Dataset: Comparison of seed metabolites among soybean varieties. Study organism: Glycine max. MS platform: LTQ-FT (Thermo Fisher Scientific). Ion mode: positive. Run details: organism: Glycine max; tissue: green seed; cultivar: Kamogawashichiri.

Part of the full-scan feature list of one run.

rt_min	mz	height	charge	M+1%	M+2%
17.96	203.101	4.2e3	-	-	-
17.96	397.180	3.5e3	-	-	-
17.96	795.365	3.1e3	-	-	-
17.96	389.171	2.8e3	-	-	-
17.96	389.188	2.7e3	-	-	-
17.96	407.200	2.4e3	-	-	-
17.96	427.137	2.2e3	-	-	-
17.96	389.192	2.1e3	-	-	-
17.96	1119.693	1.9e3	1	63	-
17.96	411.163	1.9e3	-	-	-
17.96	391.275	8.5e2	-	-	-
18.00	376.019	1.4e3	-	-	-
18.00	1119.642	1.2e3	-	-	-
18.04	538.286	7.6e3	-	-	-
18.04	437.145	7.0e3	-	-	-
18.04	1146.756	2.1e3	-	-	-
18.04	380.022	1.2e3	-	-	-
18.08	513.197	4.3e3	-	-	-
18.08	1101.746	2.3e3	1	65	-
18.08	378.016	1.7e3	-	-	-
18.08	294.264	1.3e3	-	-	-
18.12	506.192	3.6e3	-	-	-
18.12	1101.784	1.9e3	1	84	-
18.12	1101.534	1.6e3	-	-	-
18.17	391.196	7.0e3	-	-	-
18.17	391.186	1.4e3	-	-	-
18.21	229.143	3.0e3	-	-	-
18.21	408.212	2.0e3	-	-	-
18.21	408.235	1.5e3	-	-	-
18.30	536.271	3.5e3	-	-	-
18.30	379.039	2.5e3	-	-	-
18.30	588.156	2.4e3	-	-	-
18.30	378.015	1.5e3	-	-	-
18.35	387.202	7.4e3	-	-	-
18.35	571.130	6.7e3	1	33	-
18.35	387.212	1.3e3	-	-	-
18.35	810.894	9.3e2	-	-	-
18.39	589.250	8.0e3	-	-	-
18.39	404.228	6.5e3	-	-	-
18.39	571.239	3.9e3	-	-	-
